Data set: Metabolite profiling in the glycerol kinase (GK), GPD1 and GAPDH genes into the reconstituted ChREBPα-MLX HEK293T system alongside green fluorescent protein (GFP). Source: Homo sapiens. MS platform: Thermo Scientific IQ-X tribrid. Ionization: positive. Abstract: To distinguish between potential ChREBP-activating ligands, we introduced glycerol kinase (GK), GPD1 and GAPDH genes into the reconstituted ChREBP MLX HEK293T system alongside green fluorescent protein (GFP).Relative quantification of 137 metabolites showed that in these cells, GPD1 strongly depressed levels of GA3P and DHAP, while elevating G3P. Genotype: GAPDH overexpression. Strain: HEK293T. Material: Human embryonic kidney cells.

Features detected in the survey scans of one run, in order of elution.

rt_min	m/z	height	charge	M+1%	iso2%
5.44	119.082	2.7e5	-	-	-
5.44	211.069	2.4e5	-	-	-
5.44	227.043	1.9e5	-	-	-
5.44	261.145	1.8e5	-	-	-
5.44	169.097	1.6e5	-	-	-
5.44	234.078	1.6e5	-	-	-
5.44	298.097	1.5e5	1	22	-
5.44	306.149	1.5e5	-	-	-
5.44	87.026	1.4e5	-	-	-
5.44	101.071	1.2e5	-	-	-
5.44	209.069	9.2e4	-	-	-
5.44	151.056	8.7e4	-	-	-
5.44	189.124	8.1e4	-	-	-
5.44	601.335	8.1e4	1	49	-
5.44	244.080	7.9e4	-	-	-
5.44	112.087	7.6e4	-	-	-
5.44	202.181	7.3e4	-	-	-
5.44	191.103	7.3e4	-	-	-
5.44	270.145	7.2e4	-	-	-
5.44	173.129	7.2e4	-	-	-
5.44	252.123	6.9e4	-	-	-
5.44	315.167	6.9e4	-	-	-
5.44	250.082	6.4e4	-	-	-
5.44	195.123	6.3e4	-	-	-
5.44	87.055	6.3e4	-	-	-
5.44	352.093	5.8e4	-	-	-
5.44	253.119	5.6e4	-	-	-
5.44	118.032	5.5e4	-	-	-
5.44	394.129	5.3e4	-	-	-
5.44	400.245	5.3e4	-	-	-
5.44	200.184	5.1e4	-	-	-
5.44	97.076	5.1e4	-	-	-
5.44	260.186	4.5e4	-	-	-
5.44	226.144	4.5e4	-	-	-
5.44	131.118	4.3e4	-	-	-
5.44	334.082	4.3e4	-	-	-
5.44	170.081	3.9e4	-	-	-
5.47	88.112	1.6e5	-	-	-
5.47	248.125	1.5e5	-	-	-
5.47	194.118	1.4e5	-	-	-
5.47	129.066	1.4e5	-	-	-
5.47	203.103	1.2e5	-	-	-
5.47	86.060	1.2e5	-	-	-
5.47	260.053	1.1e5	-	-	-
5.47	208.170	1.1e5	-	-	-
5.47	125.071	9.3e4	-	-	-
5.47	332.183	9.1e4	-	-	-
5.47	136.043	8.8e4	-	-	-
5.47	310.177	7.9e4	-	-	-
5.47	401.251	7.0e4	-	-	-
5.47	134.031	6.9e4	-	-	-
5.47	262.111	6.7e4	-	-	-
5.47	255.109	6.6e4	-	-	-
5.47	160.043	6.3e4	-	-	-
5.47	182.081	6.2e4	-	-	-
5.47	194.154	5.8e4	-	-	-
5.47	133.025	5.8e4	-	-	-
5.47	371.316	5.4e4	-	-	-
5.47	226.181	5.4e4	-	-	-
5.47	378.134	5.2e4	-	-	-
5.47	156.077	5.2e4	-	-	-
5.47	310.202	5.0e4	-	-	-
5.47	120.102	4.6e4	-	-	-
5.47	229.097	4.6e4	-	-	-
5.47	227.103	4.5e4	-	-	-
5.47	230.140	3.7e4	-	-	-
5.47	185.092	3.7e4	-	-	-
5.47	133.080	3.7e4	-	-	-
5.49	102.128	2.7e5	-	-	-
5.49	304.133	2.4e5	-	-	-
5.49	168.066	1.9e5	-	-	-
5.49	231.098	1.2e5	-	-	-
5.49	244.130	9.7e4	-	-	-
5.49	88.076	8.4e4	-	-	-
5.49	207.124	7.8e4	-	-	-
5.49	139.059	7.6e4	-	-	-
5.49	182.191	7.4e4	-	-	-
5.49	341.183	7.1e4	-	-	-
5.49	158.154	6.7e4	-	-	-
5.49	354.134	6.4e4	-	-	-
5.49	150.071	6.1e4	-	-	-
5.49	165.114	5.3e4	-	-	-
5.49	245.150	5.0e4	-	-	-
5.49	184.043	4.9e4	-	-	-
5.49	221.114	4.9e4	-	-	-
5.49	126.103	4.3e4	-	-	-
5.49	186.149	4.2e4	-	-	-
5.49	384.055	4.0e4	-	-	-
5.49	293.117	3.9e4	-	-	-
5.49	284.161	3.9e4	-	-	-
5.49	349.119	3.7e4	-	-	-
5.49	232.064	3.7e4	-	-	-
5.49	122.071	3.6e4	-	-	-
5.49	338.343	3.6e4	-	-	-
5.49	128.082	3.5e4	-	-	-
5.49	257.150	3.5e4	-	-	-
5.49	113.071	3.5e4	-	-	-
5.49	150.043	3.2e4	-	-	-
5.52	250.051	4.4e5	-	-	-
5.52	312.112	2.5e5	1	11	-
5.52	266.056	1.1e5	-	-	-
5.52	228.087	8.0e4	-	-	-
5.52	188.128	7.4e4	-	-	-
5.52	212.165	6.8e4	-	-	-
5.52	115.087	4.0e4	-	-	-
5.52	252.049	3.8e4	-	-	-
5.52	182.118	3.6e4	-	-	-
5.54	243.038	5.8e5	1	7	6
5.54	267.109	2.8e5	1	11	-
5.54	227.064	2.1e5	-	-	-
5.54	119.016	1.8e5	-	-	-
5.54	90.091	1.5e5	-	-	-
5.54	145.097	4.7e4	-	-	-
5.54	240.124	4.4e4	-	-	-
5.54	166.098	3.8e4	-	-	-
5.54	308.146	3.6e4	-	-	-
5.57	282.049	1.5e5	-	-	-
5.57	413.142	9.2e4	-	-	-
5.57	163.072	9.0e4	-	-	-
5.57	487.180	7.1e4	-	-	-
5.57	201.087	6.7e4	-	-	-
5.57	409.173	6.3e4	-	-	-
5.57	191.082	5.5e4	-	-	-
5.57	458.154	4.9e4	-	-	-
5.57	160.076	4.9e4	-	-	-
5.57	230.114	4.6e4	-	-	-
5.57	455.182	3.8e4	-	-	-
5.57	218.093	3.5e4	-	-	-
5.57	145.061	3.4e4	-	-	-
5.59	175.087	4.2e5	1	10	-
5.59	158.084	3.3e5	-	-	-
5.59	157.076	3.0e5	-	-	-
5.59	187.072	2.5e5	-	-	-
5.59	174.124	2.5e5	-	-	-
5.59	219.077	2.4e5	1	8	-
5.59	146.060	2.4e5	-	-	-
5.59	239.139	1.8e5	1	13	-
5.59	132.081	1.8e5	-	-	-
5.59	206.095	1.6e5	-	-	-
5.59	227.080	1.2e5	-	-	-
5.59	158.060	9.2e4	-	-	-
5.59	409.188	8.1e4	-	-	-
5.59	281.010	7.2e4	-	-	-
5.59	201.066	7.1e4	-	-	-
5.59	209.056	6.7e4	-	-	-
5.59	162.055	6.2e4	-	-	-
5.59	144.081	5.3e4	-	-	-
5.59	273.091	4.8e4	-	-	-
5.59	345.178	4.7e4	-	-	-
5.59	331.097	4.6e4	-	-	-
5.59	173.071	4.4e4	-	-	-
5.59	112.040	4.4e4	-	-	-
5.59	267.059	4.3e4	-	-	-
5.59	127.087	4.2e4	-	-	-
5.59	138.066	4.0e4	-	-	-
5.59	142.065	3.8e4	-	-	-
5.59	189.067	3.8e4	-	-	-
5.59	259.048	3.8e4	-	-	-
5.59	257.114	3.6e4	-	-	-
5.62	98.071	5.2e5	-	-	-
5.62	124.087	5.1e5	-	-	-
5.62	130.065	2.3e5	1	10	-
5.62	245.077	2.0e5	1	10	-
5.62	285.120	2.0e5	-	-	-
5.62	127.123	1.9e5	-	-	-
5.62	85.076	1.8e5	-	-	-
5.62	103.087	1.6e5	-	-	-
5.62	237.087	1.3e5	-	-	-
5.62	205.107	9.9e4	-	-	-
5.62	295.129	8.0e4	-	-	-
5.62	265.035	7.8e4	-	-	-
5.62	188.079	7.0e4	-	-	-
5.62	205.112	5.1e4	-	-	-
5.62	118.065	4.9e4	-	-	-
5.62	203.082	4.4e4	-	-	-
5.62	283.033	4.3e4	-	-	-
5.62	673.341	4.2e4	-	-	-
5.62	230.093	3.4e4	-	-	-
5.62	289.140	3.3e4	-	-	-
5.62	111.092	3.2e4	-	-	-
5.64	246.109	1.7e5	-	-	-
5.64	126.055	7.8e4	-	-	-
5.64	275.172	7.1e4	-	-	-
5.64	227.114	6.0e4	-	-	-
5.64	249.061	4.3e4	-	-	-
5.67	262.129	4.5e5	1	10	-
5.67	169.097	1.2e5	-	-	-
5.67	162.022	1.2e5	-	-	-
5.67	273.049	5.6e4	-	-	-
5.67	187.063	3.6e4	-	-	-
5.67	151.097	3.2e4	-	-	-
5.70	188.056	3.9e5	-	-	-
5.70	139.050	2.6e5	-	-	-
5.70	160.061	5.5e4	-	-	-
5.70	103.050	5.1e4	-	-	-
5.72	111.055	3.7e5	-	-	-
5.72	152.057	3.5e5	-	-	-
5.72	196.097	1.2e5	-	-	-
5.72	134.081	6.6e4	-	-	-
5.75	192.033	2.0e5	-	-	-
5.75	241.082	4.1e4	-	-	-
5.75	82.053	3.7e4	-	-	-
5.78	220.118	3.7e5	-	-	-
5.78	179.041	2.8e5	-	-	-
5.78	177.044	2.6e5	-	-	-
5.78	719.059	2.1e5	-	-	-
5.78	184.074	2.0e5	-	-	-
5.78	217.082	1.5e5	-	-	-
5.78	446.055	1.5e5	-	-	-
5.78	285.048	1.3e5	-	-	-
5.78	499.058	1.3e5	-	-	-
5.78	215.139	1.2e5	-	-	-
5.78	497.061	1.2e5	-	-	-
5.78	444.058	1.1e5	-	-	-
5.78	181.038	1.0e5	-	-	-
5.78	148.061	1.0e5	-	-	-
5.78	721.056	9.6e4	-	-	-
5.78	448.052	9.1e4	-	-	-
5.78	287.045	8.3e4	-	-	-
5.78	552.062	7.8e4	1	50	97
5.78	607.062	7.7e4	-	-	-
5.78	712.069	7.5e4	-	-	-
5.78	716.063	7.3e4	-	-	-
5.78	605.065	6.6e4	-	-	-
5.78	327.167	6.1e4	-	-	-
5.78	210.076	6.1e4	-	-	-
5.78	391.054	6.0e4	-	-	-
5.78	733.997	6.0e4	-	-	-
5.78	735.994	5.6e4	-	-	-
5.78	240.098	5.4e4	-	-	-
5.78	298.022	5.2e4	-	-	-
5.78	732.000	5.1e4	-	-	-
5.78	393.052	4.9e4	-	-	-
5.78	550.064	4.9e4	1	56	-
5.78	503.052	4.6e4	-	-	-
5.78	296.065	4.3e4	-	-	-
5.78	152.983	4.2e4	-	-	-
5.78	121.084	4.0e4	-	-	-
5.78	365.208	4.0e4	-	-	-
5.78	442.061	4.0e4	-	-	-
5.78	96.044	3.9e4	-	-	-
5.78	874.074	3.4e4	1	78	-
5.78	718.060	3.3e4	-	-	-
5.80	261.091	2.1e5	-	-	-
5.80	340.048	1.5e5	-	-	-
5.80	367.151	1.0e5	-	-	-
5.80	336.054	8.8e4	-	-	-
5.80	218.049	8.3e4	-	-	-
5.80	342.045	6.2e4	-	-	-
5.80	283.051	6.1e4	-	-	-
5.80	308.092	5.8e4	-	-	-
5.80	114.893	4.5e4	-	-	-
5.80	123.964	4.2e4	-	-	-
5.80	178.034	3.6e4	-	-	-
5.80	125.000	3.6e4	-	-	-
5.83	158.027	5.4e5	1	7	4
5.83	129.102	4.7e5	-	-	-
5.83	274.077	3.6e5	1	6	-
5.83	338.051	1.8e5	-	-	-
5.83	100.022	1.2e5	-	-	-
5.83	273.080	8.8e4	-	-	-
5.83	257.050	5.8e4	-	-	-
5.83	164.038	5.6e4	-	-	-
5.83	352.054	5.1e4	-	-	-
5.83	270.134	4.3e4	-	-	-
5.83	195.048	4.3e4	-	-	-
5.83	130.032	3.6e4	-	-	-
5.83	188.129	3.6e4	-	-	-
5.83	330.157	3.3e4	-	-	-
5.85	74.024	1.6e5	-	-	-
5.85	112.896	1.4e5	-	-	-
5.85	172.037	1.1e5	-	-	-
5.85	98.984	1.1e5	-	-	-
5.85	313.131	8.9e4	-	-	-
5.85	194.059	6.7e4	-	-	-
5.85	194.038	5.8e4	-	-	-
5.85	81.034	5.4e4	-	-	-
5.85	158.081	5.0e4	-	-	-
5.88	204.135	3.3e5	1	8	-
5.88	199.072	2.3e5	-	-	-
5.88	106.050	1.5e5	-	-	-
5.88	191.032	1.5e5	-	-	-
5.88	164.057	1.3e5	-	-	-
5.88	170.103	6.5e4	-	-	-
5.88	294.119	5.6e4	-	-	-
5.88	194.057	5.6e4	-	-	-
5.88	165.065	4.2e4	-	-	-
5.88	88.064	3.7e4	-	-	-
5.88	167.070	3.6e4	-	-	-
5.88	232.044	3.6e4	-	-	-
5.88	105.090	3.4e4	-	-	-
5.91	277.086	2.3e5	-	-	-
5.91	276.119	2.0e5	-	-	-
5.91	235.093	1.4e5	-	-	-
5.91	147.077	1.3e5	-	-	-
5.91	232.004	6.8e4	-	-	-
5.91	216.030	6.3e4	-	-	-
5.91	88.039	5.7e4	-	-	-
5.91	273.049	4.8e4	-	-	-
5.91	182.068	4.0e4	-	-	-
5.93	175.072	5.6e5	1	10	-
5.93	158.045	3.9e5	-	-	-
5.93	190.108	2.5e5	-	-	-
5.93	205.119	1.3e5	-	-	-
5.93	432.139	1.3e5	-	-	-
5.93	272.090	1.3e5	-	-	-
5.93	172.133	9.9e4	-	-	-
5.93	257.125	8.6e4	-	-	-
5.93	324.105	7.1e4	-	-	-
5.93	204.028	6.7e4	-	-	-
5.93	212.107	6.2e4	-	-	-
5.93	180.087	6.1e4	-	-	-
5.93	356.219	5.8e4	-	-	-
5.93	279.102	5.6e4	-	-	-
5.93	301.151	5.2e4	-	-	-
5.93	315.167	3.9e4	-	-	-
5.93	176.993	3.9e4	-	-	-
5.93	288.229	3.6e4	-	-	-
5.93	215.043	3.4e4	-	-	-
5.93	388.155	3.4e4	-	-	-
5.93	250.082	3.3e4	-	-	-
5.96	144.102	5.8e5	1	7	-
5.96	394.183	4.5e5	1	19	-
5.96	158.118	3.6e5	1	8	-
5.96	420.199	3.0e5	1	18	-
5.96	177.087	1.5e5	-	-	-
5.96	84.081	1.2e5	-	-	-
5.96	380.113	5.7e4	-	-	-
5.96	352.093	4.9e4	-	-	-
5.96	146.081	4.9e4	-	-	-
5.96	154.050	4.0e4	-	-	-
5.96	191.103	3.6e4	-	-	-
5.96	381.189	3.3e4	-	-	-
5.98	222.109	8.6e4	-	-	-
5.98	196.064	8.2e4	-	-	-
5.98	80.050	7.2e4	-	-	-
5.98	160.133	6.8e4	-	-	-
5.98	317.146	4.8e4	-	-	-
6.01	163.054	5.7e5	-	-	-
6.01	118.090	5.3e5	-	-	-
6.01	119.083	2.1e5	-	-	-
6.01	295.129	1.1e5	-	-	-
6.01	73.078	9.3e4	-	-	-
6.01	172.097	5.0e4	-	-	-
6.01	331.162	3.5e4	-	-	-
6.03	118.075	4.6e5	-	-	-
6.03	238.075	4.6e5	-	-	-
6.03	182.048	4.1e5	-	-	-
6.03	72.083	2.2e5	-	-	-
6.06	717.062	4.8e5	-	-	-
6.06	601.335	1.5e5	1	21	-
6.08	278.065	5.5e5	-	-	-
6.08	160.097	5.4e5	-	-	-
6.08	327.159	5.0e5	-	-	-
6.13	261.144	6.2e5	-	-	-
6.13	83.060	4.2e5	-	-	-
6.13	266.056	4.1e5	-	-	-
6.13	99.055	3.2e5	-	-	-
6.16	146.980	6.1e5	-	-	-
6.16	154.026	5.6e5	-	-	-
6.23	90.055	2.3e5	-	-	-
6.23	279.081	2.3e5	-	-	-
6.23	497.061	1.5e5	-	-	-
6.23	206.102	7.5e4	-	-	-
6.25	146.092	2.4e5	-	-	-
6.25	259.075	1.7e5	-	-	-
6.25	166.073	1.4e5	-	-	-
6.25	159.051	1.3e5	-	-	-
6.25	130.159	1.1e5	-	-	-
6.28	219.027	5.9e5	-	-	-
6.28	203.139	5.0e5	-	-	-
6.28	144.102	3.6e5	-	-	-
6.28	234.079	2.9e5	-	-	-
6.28	143.082	1.8e5	-	-	-
6.28	230.114	1.6e5	-	-	-
6.28	218.139	1.4e5	-	-	-
6.28	168.066	1.4e5	-	-	-
6.28	141.066	1.3e5	-	-	-
6.28	163.060	1.3e5	-	-	-
6.28	115.050	1.2e5	-	-	-
6.28	172.133	8.1e4	-	-	-
6.28	241.155	6.1e4	-	-	-
6.28	171.090	5.5e4	-	-	-
6.28	96.922	4.6e4	-	-	-
6.28	386.147	4.5e4	-	-	-
6.30	198.097	5.6e5	-	-	-
6.30	148.097	4.7e5	-	-	-
6.30	97.028	2.7e5	-	-	-
6.30	99.044	1.7e5	-	-	-
6.30	239.106	1.4e5	-	-	-
6.30	205.127	4.9e4	-	-	-
6.30	109.029	3.3e4	-	-	-
6.33	152.071	3.0e5	-	-	-
6.33	278.124	2.8e5	-	-	-
6.33	260.113	7.1e4	-	-	-
6.33	105.090	4.1e4	-	-	-
6.33	232.044	4.0e4	-	-	-
6.33	143.064	3.3e4	-	-	-
6.35	218.103	5.5e5	1	11	-
6.35	244.129	2.0e5	1	15	-
